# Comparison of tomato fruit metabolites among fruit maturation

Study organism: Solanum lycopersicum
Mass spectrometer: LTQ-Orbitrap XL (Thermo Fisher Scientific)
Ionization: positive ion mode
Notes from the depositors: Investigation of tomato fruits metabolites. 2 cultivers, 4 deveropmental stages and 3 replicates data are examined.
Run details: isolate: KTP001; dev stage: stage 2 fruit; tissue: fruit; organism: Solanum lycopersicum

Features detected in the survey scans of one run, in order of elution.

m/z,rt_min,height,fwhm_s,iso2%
102.091,0.22,1.1e6,11,-
158.003,0.38,4.3e5,19,-
195.088,0.41,3.7e5,30,-
102.091,0.60,9.8e5,13,-
125.986,0.66,6.6e5,6,-
171.149,0.66,3.2e5,7,-
112.006,0.68,2.2e6,4,-
167.013,0.68,1.3e6,4,-
146.165,0.70,2.9e6,9,-
198.940,0.70,2.7e6,5,14
182.962,0.70,2.3e6,5,-
114.988,0.70,1.6e6,4,15
129.139,0.70,3.4e5,12,-
110.006,0.70,3.4e5,6,-
160.181,0.70,3.0e5,10,-
151.035,0.72,2.4e7,6,15
223.989,0.72,1.0e7,5,27
125.986,0.72,9.0e6,6,-
156.014,0.72,4.9e6,6,17
170.066,0.72,4.3e6,5,1
239.967,0.72,3.6e6,5,13
152.036,0.72,3.0e6,6,5
167.013,0.72,2.8e6,5,-
129.040,0.72,2.0e6,6,13
242.000,0.72,1.6e6,5,33
200.973,0.72,1.6e6,5,-
265.016,0.72,1.5e6,5,30
132.998,0.72,1.4e6,6,13
171.992,0.72,1.2e6,6,-
105.003,0.72,9.9e5,6,12
243.020,0.72,8.7e5,5,26
130.965,0.72,8.6e5,6,-
268.948,0.72,8.3e5,6,-
382.928,0.72,7.8e5,5,-
171.067,0.72,6.4e5,5,-
157.015,0.72,6.3e5,7,-
216.951,0.72,5.9e5,5,-
184.960,0.72,5.8e5,5,-
183.963,0.72,5.8e5,5,-
130.017,0.72,5.3e5,6,-
284.047,0.72,5.0e5,5,23
312.920,0.72,4.9e5,5,-
123.040,0.72,4.8e5,5,-
175.045,0.72,4.6e5,6,-
102.034,0.72,4.6e5,6,-
398.906,0.72,4.4e5,5,-
102.970,0.72,4.3e5,6,-
201.974,0.72,4.3e5,5,-
384.926,0.72,4.3e5,5,-
145.017,0.72,4.3e5,6,-
258.998,0.72,4.2e5,5,-
129.020,0.72,4.0e5,7,-
186.044,0.72,3.8e5,5,-
202.971,0.72,3.8e5,5,-
147.050,0.72,3.7e5,6,-
269.949,0.72,3.6e5,5,-
169.046,0.72,3.5e5,6,-
214.918,0.72,3.1e5,5,-
296.943,0.72,3.0e5,5,-
309.974,0.72,2.8e5,5,-
199.317,0.72,2.8e5,7,-
337.969,0.72,2.7e5,5,-
261.031,0.72,2.7e5,5,-
110.009,0.74,3.6e7,4,1
111.010,0.74,4.7e6,5,3
112.087,0.74,3.2e5,7,-
156.077,0.76,1.5e6,5,-
148.116,0.76,4.9e5,5,-
130.086,0.78,1.0e6,4,-
203.223,0.78,6.1e5,4,-
206.886,0.80,3.1e6,5,-
174.896,0.80,9.2e5,4,-
164.074,0.80,7.2e5,9,-
273.136,0.80,2.6e5,6,-
222.988,0.83,5.0e6,5,-
208.973,0.83,1.4e6,5,-
189.160,0.83,1.3e6,5,-
147.076,0.83,1.1e6,4,-
209.957,0.83,1.0e6,5,-
130.050,0.83,7.0e5,4,-
213.075,0.83,4.1e5,5,-
185.032,0.85,4.8e6,4,7
175.119,0.85,2.0e6,6,-
167.022,0.85,2.0e6,5,-
102.055,0.85,7.8e5,9,-
171.017,0.85,5.7e5,6,-
168.006,0.85,5.2e5,5,-
175.144,0.85,5.0e5,8,-
223.972,0.85,4.8e5,5,-
296.066,0.85,4.2e5,5,-
104.071,0.87,7.3e7,4,-
219.027,0.87,2.0e7,5,7
105.074,0.87,3.1e6,11,-
148.060,0.87,1.6e6,4,-
142.027,0.87,1.0e6,5,-
134.045,0.87,5.3e5,8,-
104.107,0.89,1.4e7,5,-
282.087,0.89,2.7e5,5,-
104.071,0.91,5.5e7,4,1
381.079,0.91,1.5e7,5,8
446.187,0.91,1.2e6,5,-
120.066,0.91,1.1e6,5,-
116.071,0.91,1.0e6,5,-
723.196,0.91,6.3e5,5,-
266.123,0.91,5.9e5,5,-
134.081,0.91,3.6e5,6,-
161.092,0.91,3.1e5,4,-
476.161,0.91,3.0e5,17,-
308.091,0.93,5.5e6,5,4
130.086,0.93,1.9e6,6,-
348.070,0.93,8.7e5,5,-
112.051,0.93,8.6e5,4,-
573.106,0.93,7.2e5,12,-
244.093,0.93,6.0e5,4,-
256.082,0.93,5.8e5,4,-
179.049,0.93,5.7e5,5,-
189.123,0.93,5.6e5,5,-
170.081,0.93,3.9e5,4,-
124.039,0.93,3.5e5,4,-
332.134,0.93,3.3e5,4,-
361.053,0.93,2.8e5,19,-
175.108,0.93,2.7e5,4,-
230.990,0.95,2.5e7,11,8
138.055,0.95,1.0e7,5,-
104.107,0.95,4.1e6,12,-
175.024,0.95,1.1e6,21,-
119.090,0.95,8.3e5,5,-
127.039,0.95,6.2e5,33,-
133.032,0.95,5.7e5,8,-
147.076,0.97,1.9e7,7,1
182.081,0.97,1.7e7,6,-
130.050,0.97,1.4e7,6,-
148.060,0.97,6.5e6,6,-
165.055,0.97,5.3e6,7,-
136.076,0.97,1.9e6,6,-
120.066,0.97,1.9e6,9,-
145.050,0.97,1.1e6,12,-
163.060,0.97,1.1e6,14,-
423.017,0.97,4.5e5,8,-
121.065,0.97,4.2e5,6,-
524.197,0.97,2.8e5,9,-
134.045,0.99,2.0e6,8,-
102.055,0.99,1.3e6,15,20
133.061,0.99,1.2e6,15,-
106.050,0.99,7.3e5,12,-
104.071,1.01,2.6e7,7,-
147.077,1.01,1.7e7,6,1
148.060,1.01,6.0e6,6,1
268.946,1.01,1.2e6,9,13
460.973,1.01,7.3e5,8,10
116.034,1.01,5.0e5,13,-
587.094,1.01,3.0e5,13,-
132.102,1.03,5.2e6,3,-
130.050,1.05,9.5e6,5,-
138.055,1.07,4.2e6,9,-
132.102,1.08,1.5e7,7,-
130.050,1.08,1.3e7,15,-
193.034,1.10,1.2e6,14,-
145.050,1.10,9.5e5,5,-
147.076,1.12,5.5e6,8,-
104.071,1.12,5.1e6,9,-
360.150,1.12,1.0e6,13,-
325.113,1.12,8.0e5,23,-
132.102,1.14,1.3e7,8,-
130.050,1.14,3.5e6,7,-
343.123,1.14,3.8e5,14,-
118.086,1.18,3.0e6,5,-
163.060,1.18,8.1e5,12,-
198.097,1.18,6.1e5,17,-
195.088,1.18,3.0e5,9,-
145.050,1.20,9.0e5,15,-
118.086,1.22,2.1e6,5,-
180.087,1.22,6.6e5,19,-
177.039,1.22,5.7e5,7,-
129.018,1.26,7.2e5,4,-
210.061,1.28,1.3e7,8,2
193.034,1.28,1.1e7,6,2
175.024,1.28,9.6e6,5,1
308.091,1.28,8.3e6,6,4
348.070,1.28,1.2e6,6,-
157.013,1.28,1.1e6,6,-
179.049,1.28,8.2e5,6,-
139.003,1.28,7.3e5,5,-
402.088,1.28,3.8e5,8,-
104.053,1.28,3.6e5,6,-
322.077,1.30,1.1e6,5,-
170.081,1.30,4.5e5,5,-
385.061,1.30,3.5e5,5,-
130.050,1.33,9.1e6,5,-
195.088,1.33,3.3e5,37,-
215.016,1.33,2.8e5,9,-
102.091,1.35,8.6e5,34,-
409.019,1.35,3.4e5,12,-
113.035,1.37,4.7e5,5,-
245.077,1.37,3.0e5,6,-
133.105,1.39,4.0e6,5,-
324.129,1.39,1.4e6,9,-
132.102,1.41,8.8e7,12,-
132.102,1.43,8.1e7,6,-
133.105,1.43,5.8e6,9,-
136.076,1.43,2.7e6,3,-
374.108,1.45,4.7e5,7,-
182.081,1.47,4.1e7,8,1
165.055,1.47,1.4e7,8,1
136.076,1.47,4.9e6,5,-
147.044,1.47,7.8e5,6,-
123.044,1.47,5.2e5,7,-
119.049,1.47,4.1e5,8,-
524.197,1.47,3.0e5,8,-
132.105,1.49,1.1e6,8,-
121.065,1.51,1.2e6,5,-
132.110,1.51,2.6e5,12,-
176.092,1.53,6.6e5,9,-
138.091,1.55,7.2e5,9,-
136.062,1.57,6.7e5,4,-
268.104,1.61,9.5e6,9,1
121.065,1.61,1.1e6,8,-
136.062,1.61,1.1e6,7,-
102.091,1.70,9.6e5,8,-
132.102,1.72,3.3e6,6,-
152.057,1.72,1.4e6,6,-
132.102,1.77,3.6e6,17,-
284.099,1.82,1.9e6,11,1
152.057,1.82,1.8e6,7,-
102.091,1.82,9.5e5,10,-
168.088,1.84,5.0e5,9,-
130.050,1.87,7.3e5,23,-
104.071,1.87,6.2e5,19,-
195.088,1.87,3.1e5,6,-
145.050,1.91,5.1e5,9,-
452.176,1.94,5.5e5,13,-
325.113,1.97,3.3e5,15,22
145.050,2.04,5.1e5,30,-
177.102,2.09,8.1e5,9,-
132.102,2.11,1.9e6,11,-
160.076,2.11,1.6e6,6,-
195.088,2.11,3.3e5,16,-
102.091,2.14,8.6e5,9,-
104.071,2.16,5.3e5,8,-
224.076,2.16,3.2e5,18,-
102.091,2.18,9.4e5,12,-
207.050,2.18,5.7e5,20,-
163.060,2.21,2.8e5,17,-
177.102,2.23,1.5e6,8,-
132.102,2.25,1.6e6,8,-
130.050,2.25,5.5e5,46,-
166.086,2.25,4.2e5,6,-
120.081,2.30,7.4e5,4,-
195.088,2.32,3.0e5,32,-
160.076,2.34,4.4e6,15,-
177.102,2.34,2.1e6,10,-
102.091,2.34,8.8e5,11,-
120.081,2.40,2.0e7,4,-
166.086,2.42,9.7e7,5,-
131.049,2.42,5.9e5,5,-
120.081,2.44,4.4e7,5,-
149.060,2.46,1.7e6,7,-
103.054,2.46,6.2e5,6,-
166.096,2.46,5.1e5,10,94
167.084,2.46,4.1e5,13,12
148.076,2.46,3.5e5,14,-
166.098,2.46,3.2e5,9,-
166.101,2.46,2.7e5,10,-
120.081,2.48,4.2e7,10,-
166.071,2.48,2.6e5,13,-
166.075,2.48,2.6e5,13,-
121.084,2.50,3.4e6,9,-
166.093,2.50,4.6e5,14,103
167.083,2.50,4.2e5,16,-
166.080,2.52,5.5e5,11,-
331.165,2.52,5.4e5,14,-
166.092,2.52,5.4e5,16,8
166.077,2.52,4.2e5,12,10
167.090,2.54,1.0e7,16,-
149.060,2.54,1.6e6,8,-
166.083,2.54,1.2e6,16,3
166.090,2.54,1.2e6,13,3
103.054,2.54,6.5e5,8,-
166.079,2.54,5.2e5,14,-
166.094,2.54,4.6e5,14,-
166.074,2.54,4.3e5,5,-
166.099,2.54,4.2e5,8,-
120.081,2.56,3.7e7,8,-
121.084,2.56,3.2e6,5,-
166.081,2.56,8.8e5,8,-
121.084,2.61,3.5e6,9,-
166.086,2.67,3.3e7,6,-
145.050,2.69,4.0e5,20,-
253.155,2.77,2.7e5,26,-
102.091,2.80,9.2e5,17,-
132.102,2.82,9.6e5,15,-
145.050,2.90,4.4e5,25,-
127.039,2.92,3.8e5,36,-
132.102,3.00,8.8e5,22,-
195.088,3.13,3.4e5,33,-
127.039,3.21,3.9e5,24,-
171.149,3.21,3.8e5,124,-
158.003,3.21,3.5e5,45,-
102.091,3.38,9.1e5,7,-
132.102,3.40,6.9e5,7,-
145.050,3.46,4.3e5,15,-
158.003,3.46,3.5e5,21,-
105.070,3.46,2.9e5,7,-
102.091,3.49,9.3e5,8,-
220.118,3.49,4.6e5,23,-
122.096,3.52,5.1e5,12,-
105.070,3.60,4.8e5,13,-
122.096,3.65,5.9e5,13,-
130.050,3.65,4.6e5,22,-
121.122,3.68,2.7e5,147,-
102.091,3.73,9.4e5,27,-
127.039,3.73,3.8e5,33,-
102.091,4.02,9.7e5,23,-
130.050,4.05,4.5e5,26,-
145.050,4.05,3.8e5,12,-
145.050,4.22,4.1e5,18,-
102.091,4.37,9.5e5,13,-
130.050,4.61,4.6e5,51,-
145.050,4.61,4.2e5,26,-
127.039,4.61,3.9e5,43,-
158.003,4.61,3.4e5,217,-
248.149,4.61,2.9e5,31,-
102.091,4.89,1.0e6,37,-
382.171,4.89,2.8e5,28,-
145.050,4.95,3.4e5,18,-
193.134,5.22,9.1e5,17,-
102.091,5.30,1.1e6,20,-
127.039,5.42,3.3e5,20,-
102.091,5.52,1.0e6,26,-
206.100,5.55,7.0e5,4,-
146.060,5.57,3.1e5,5,-
205.101,5.59,2.8e5,5,-
188.074,5.59,2.6e5,5,-
284.197,5.61,1.0e6,43,-
127.039,5.69,2.9e5,28,-
205.097,5.73,2.3e7,19,1
188.071,5.73,2.1e7,19,1
189.074,5.73,2.4e6,18,-
409.187,5.73,1.2e6,17,3
146.060,5.73,7.4e5,17,-
145.050,5.85,3.0e5,14,-
102.091,5.91,9.4e5,4,-
207.149,6.02,4.6e5,19,-
446.250,6.16,5.7e5,28,-
251.139,6.19,3.0e6,22,1
145.050,6.22,3.2e5,47,-
102.091,6.25,1.0e6,7,-
240.171,6.30,4.7e5,14,-
127.039,6.33,2.9e5,23,-
102.091,6.39,1.1e6,12,-
144.081,6.49,1.2e6,5,-
102.091,6.54,1.1e6,21,-
161.107,6.56,2.5e6,4,-
144.081,6.61,1.2e7,9,-
162.111,6.65,5.1e5,16,-
161.107,6.67,4.2e6,10,-
145.084,6.69,1.3e6,11,-
102.091,6.71,1.0e6,9,-
144.081,6.73,1.2e7,12,1
145.084,6.73,1.3e6,16,-
265.155,6.84,5.1e5,18,-
298.097,6.89,1.1e6,12,4
102.091,6.92,1.1e6,12,-
102.091,7.00,1.1e6,9,-
130.050,7.00,4.5e5,38,-
102.091,7.12,1.2e6,7,-
254.186,7.15,8.7e5,16,-
127.039,7.23,2.7e5,34,-
130.050,7.54,3.8e5,9,-
631.198,7.60,2.7e5,14,5
102.091,7.66,1.2e6,12,-
416.239,7.66,9.4e5,20,-
194.081,7.66,3.8e5,530,-
145.050,7.66,3.2e5,112,-
127.039,7.66,2.8e5,609,-
102.091,7.72,1.2e6,21,-
346.150,7.84,1.2e6,16,-
130.050,7.84,4.4e5,25,-
235.144,7.92,3.3e5,16,-
372.213,7.92,3.1e5,13,-
165.055,7.92,2.7e5,16,-
102.091,8.05,1.1e6,19,-
130.050,8.17,3.8e5,13,-
102.091,8.27,1.2e6,9,-
171.149,8.42,3.9e5,314,-
450.197,8.45,7.4e5,13,2
130.050,8.45,4.2e5,24,-
102.091,8.55,1.2e6,9,-
102.091,8.64,1.2e6,13,-
210.160,8.67,4.3e5,13,-
265.143,8.70,1.0e6,14,-
462.233,8.70,5.7e5,13,-
445.207,8.70,5.3e5,14,2
427.196,8.73,5.4e5,13,-
165.055,8.79,3.5e5,16,-
344.134,8.82,2.5e6,16,1
102.091,8.96,1.2e6,16,-
293.150,9.02,1.5e6,16,1
145.050,9.14,3.0e5,109,-
102.091,9.17,1.2e6,9,-
